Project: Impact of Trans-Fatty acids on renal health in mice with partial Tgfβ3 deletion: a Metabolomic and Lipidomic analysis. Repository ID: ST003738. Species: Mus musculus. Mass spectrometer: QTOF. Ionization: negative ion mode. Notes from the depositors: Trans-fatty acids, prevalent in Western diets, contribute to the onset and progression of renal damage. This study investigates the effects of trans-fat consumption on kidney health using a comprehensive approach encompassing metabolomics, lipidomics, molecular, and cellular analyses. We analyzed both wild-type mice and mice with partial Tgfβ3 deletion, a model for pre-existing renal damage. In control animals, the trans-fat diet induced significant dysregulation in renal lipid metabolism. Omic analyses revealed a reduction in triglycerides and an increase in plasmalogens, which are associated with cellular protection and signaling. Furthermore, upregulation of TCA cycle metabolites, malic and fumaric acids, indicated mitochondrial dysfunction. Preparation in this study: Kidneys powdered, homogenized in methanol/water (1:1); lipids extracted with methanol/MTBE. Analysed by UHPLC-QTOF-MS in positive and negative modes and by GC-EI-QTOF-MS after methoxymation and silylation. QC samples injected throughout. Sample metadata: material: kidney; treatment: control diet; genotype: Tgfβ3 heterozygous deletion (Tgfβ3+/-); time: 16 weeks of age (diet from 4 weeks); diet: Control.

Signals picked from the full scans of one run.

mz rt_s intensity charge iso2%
164.928 14 1.1e3 - -
256.934 26 1.3e3 - -
172.865 37 1.9e3 - -
288.937 37 1.8e3 - -
322.884 37 1.7e3 - -
94.917 37 1.7e3 - -
138.907 37 1.6e3 - -
234.913 37 1.5e3 - -
164.929 37 1.4e3 - -
278.905 37 1.3e3 - -
424.783 37 9.9e2 - -
262.859 38 4.1e3 - -
88.970 38 3.6e3 - -
144.943 38 3.3e3 - -
159.981 38 3.2e3 - -
130.889 38 3.1e3 - -
117.000 38 3.1e3 - -
305.860 38 2.5e3 - -
306.908 38 2.3e3 - -
215.866 38 1.9e3 - -
171.875 38 1.8e3 - -
680.059 38 1.8e3 - -
608.039 38 1.8e3 - -
176.950 38 1.7e3 - -
56.944 38 1.5e3 - -
57.951 38 1.5e3 - -
421.839 38 1.4e3 - -
208.915 38 1.3e3 - -
275.906 38 1.3e3 - -
498.787 38 1.2e3 - -
56.964 38 1.2e3 - -
57.962 38 1.2e3 - -
444.019 38 1.2e3 - -
226.966 39 3.8e3 - -
221.947 39 3.7e3 - -
189.932 39 3.5e3 - -
104.929 39 3.2e3 - -
375.843 39 2.9e3 - -
188.934 39 2.9e3 - -
413.004 39 2.7e3 - -
443.831 39 2.7e3 - -
369.012 39 1.6e3 - -
456.008 39 1.4e3 - -
368.006 39 1.4e3 - -
461.003 39 9.7e2 - -
520.911 40 2.3e3 - -
297.900 40 1.5e3 - -
145.098 41 3.2e3 - -
131.083 41 2.7e3 - -
104.954 42 4.1e3 - -
378.083 42 3.7e3 - -
394.055 42 2.0e3 - -
309.016 43 4.2e3 - -
92.025 43 4.0e3 - -
204.004 43 3.9e3 - -
175.024 43 3.5e3 - -
327.028 43 3.2e3 - -
126.904 43 3.0e3 - -
235.941 43 3.0e3 - -
150.041 43 2.9e3 - -
117.019 43 2.2e3 - -
140.034 43 2.2e3 - -
346.969 43 1.9e3 - -
190.943 43 1.8e3 - -
341.108 43 1.8e3 - -
958.972 43 1.7e3 - -
206.002 43 1.6e3 - -
477.995 43 1.6e3 - -
493.967 43 1.4e3 - -
189.971 43 1.3e3 - -
343.004 43 1.2e3 - -
203.102 43 1.1e3 - -
336.059 44 3.9e3 - -
249.021 44 3.9e3 - -
430.045 44 3.7e3 - -
110.898 44 3.7e3 - -
436.007 44 3.5e3 - -
71.013 44 3.1e3 - -
269.078 44 3.1e3 - -
356.008 44 3.0e3 - -
94.980 44 2.8e3 - -
79.957 44 2.8e3 - -
129.019 44 2.7e3 - -
368.078 44 2.6e3 - -
253.051 44 2.5e3 - -
539.137 44 2.4e3 - -
124.990 44 2.3e3 - -
85.029 44 2.1e3 - -
177.040 44 2.0e3 - -
96.922 44 2.0e3 - -
98.006 44 1.7e3 - -
103.003 44 1.7e3 - -
500.016 44 1.7e3 - -
332.993 44 1.7e3 - -
237.938 44 1.4e3 - -
251.874 44 1.3e3 - -
308.097 44 1.3e3 - -
255.899 44 1.2e3 - -
365.922 44 1.2e3 - -
295.039 44 1.1e3 - -
203.798 45 4.2e3 - -
101.024 45 4.1e3 - -
528.106 45 4.0e3 1 -
403.148 45 3.4e3 - -
523.041 45 3.3e3 - -
411.106 45 3.0e3 - -
429.090 45 2.6e3 - -
424.122 45 2.5e3 - -
544.080 45 2.5e3 - -
215.887 45 2.4e3 - -
439.068 45 2.2e3 - -
433.999 45 2.1e3 - -
144.871 45 2.0e3 - -
455.042 45 2.0e3 - -
354.057 45 2.0e3 - -
324.093 45 2.0e3 - -
377.017 45 1.9e3 - -
471.152 45 1.9e3 - -
392.087 45 1.9e3 - -
602.040 45 1.9e3 - -
333.059 45 1.6e3 - -
244.977 45 1.6e3 - -
249.878 45 1.5e3 - -
401.045 45 1.5e3 - -
212.001 45 1.4e3 - -
255.086 45 1.4e3 - -
545.077 45 1.2e3 - -
594.146 45 1.2e3 - -
275.906 46 4.1e3 - -
146.081 46 3.9e3 - -
345.862 46 3.8e3 - -
187.871 46 3.7e3 - -
347.859 46 3.6e3 - -
143.864 46 3.6e3 - -
279.088 46 3.0e3 - -
275.845 46 2.8e3 - -
549.173 46 2.7e3 - -
292.870 46 2.6e3 - -
450.138 46 2.6e3 - -
385.137 46 2.6e3 - -
617.174 46 2.4e3 - -
524.176 46 2.3e3 - -
247.061 46 2.3e3 - -
147.029 46 2.3e3 - -
376.067 46 2.2e3 - -
185.992 46 2.2e3 - -
307.082 46 2.1e3 - -
170.868 46 2.0e3 - -
142.875 46 2.0e3 - -
335.071 46 1.9e3 - -
338.109 46 1.9e3 - -
156.891 46 1.8e3 - -
375.132 46 1.7e3 - -
638.212 46 1.6e3 - -
287.925 46 1.5e3 - -
349.856 46 1.3e3 - -
258.953 46 1.3e3 - -
404.190 46 1.3e3 - -
276.914 46 1.2e3 - -
393.032 46 1.2e3 - -
522.910 46 1.2e3 - -
319.139 46 1.0e3 - -
103.039 46 1.0e3 - -
126.879 47 4.1e3 - -
650.138 47 4.1e3 - -
146.982 47 3.9e3 - -
267.943 47 3.8e3 - -
274.916 47 3.0e3 - -
148.908 47 2.6e3 - -
261.133 47 2.2e3 - -
189.055 47 2.2e3 - -
216.054 47 2.0e3 - -
389.128 47 1.9e3 - -
219.927 47 1.3e3 - -
257.889 47 1.3e3 - -
362.935 47 1.3e3 - -
148.979 47 1.1e3 - -
191.859 47 1.1e3 - -
154.010 47 1.0e3 - -
241.012 48 4.2e3 - -
182.058 48 3.8e3 - -
203.035 48 3.1e3 - -
217.929 48 2.6e3 - -
344.112 48 2.4e3 - -
512.267 48 2.4e3 - -
180.917 48 2.2e3 - -
201.037 48 2.2e3 - -
158.081 48 1.9e3 - -
203.013 48 1.6e3 - -
570.173 48 1.3e3 - -
171.945 48 1.1e3 - -
122.875 49 3.5e3 - -
498.289 49 3.0e3 - -
148.007 49 2.4e3 - -
172.098 49 2.4e3 - -
144.960 49 2.0e3 - -
105.019 49 2.0e3 - -
1010.025 49 1.9e3 - -
144.044 49 1.7e3 - -
364.106 49 1.7e3 - -
